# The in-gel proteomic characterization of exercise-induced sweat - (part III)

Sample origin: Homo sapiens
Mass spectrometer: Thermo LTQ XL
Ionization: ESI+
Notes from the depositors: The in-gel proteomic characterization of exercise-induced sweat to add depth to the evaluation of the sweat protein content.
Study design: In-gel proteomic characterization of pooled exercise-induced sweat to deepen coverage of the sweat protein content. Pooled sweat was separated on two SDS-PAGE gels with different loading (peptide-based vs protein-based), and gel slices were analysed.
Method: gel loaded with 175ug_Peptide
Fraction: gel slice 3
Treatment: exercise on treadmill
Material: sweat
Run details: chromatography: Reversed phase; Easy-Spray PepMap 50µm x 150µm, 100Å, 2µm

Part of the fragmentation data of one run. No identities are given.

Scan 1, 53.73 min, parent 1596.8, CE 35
strong (>30%): 1497.9 1571.6 1563.1 1230.1
medium (5-30%): 1560.3 1470.0 1491.4 1353.9 1521.6 1400.0

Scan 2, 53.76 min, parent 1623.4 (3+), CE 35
strong (>30%): 1525.6 1095.2 1492.6
medium (5-30%): 1952.0 1584.5 1604.6 1574.0 1605.3 1521.1 1590.0

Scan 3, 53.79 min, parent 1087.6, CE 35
strong (>30%): 728.5 1069.2 1068.4
medium (5-30%): 1041.0 972.9 1050.7 840.6 582.4 1070.0 481.4

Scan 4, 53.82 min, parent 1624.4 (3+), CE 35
strong (>30%): 1526.7
medium (5-30%): 1606.0 1472.6 1568.8 1350.7
weak (<5%): 1738.6 1533.9 1952.9

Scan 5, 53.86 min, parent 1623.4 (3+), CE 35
strong (>30%): 1525.8 1450.1
medium (5-30%): 1492.4 1428.4 1688.8 1584.9 1593.0 1586.8 1606.4 1604.0

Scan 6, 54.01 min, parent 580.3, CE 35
strong (>30%): 561.7 562.3 552.4 563.0
medium (5-30%): 535.3 536.2 521.0 534.2 544.1 463.3

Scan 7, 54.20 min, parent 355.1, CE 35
strong (>30%): 267.0 337.1
medium (5-30%): 336.3 284.8 311.1 318.9 314.0 335.2 310.3 339.2

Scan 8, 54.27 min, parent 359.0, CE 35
strong (>30%): 341.0 340.4
medium (5-30%): 318.1 342.1 359.0 339.0 315.1
weak (<5%): 323.2 313.2 314.2

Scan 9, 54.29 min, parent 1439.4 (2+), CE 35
strong (>30%): 1293.0 1418.9 1601.9 1365.8 1420.3 1547.8 1394.6 1548.4 1257.2 1421.2

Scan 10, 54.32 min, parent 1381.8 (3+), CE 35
strong (>30%): 710.5 1363.3 1362.4 1364.0 1529.7 1364.9 1345.7 1207.5 1361.1 1245.4

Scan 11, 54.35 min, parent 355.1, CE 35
strong (>30%): 266.9 336.9
medium (5-30%): 336.1 285.1 327.2 338.0 335.0 319.1 313.9 311.0

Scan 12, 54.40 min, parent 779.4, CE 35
strong (>30%): 760.7 761.4 762.3 664.7 743.0
medium (5-30%): 751.4 759.1 666.4 734.5 480.3
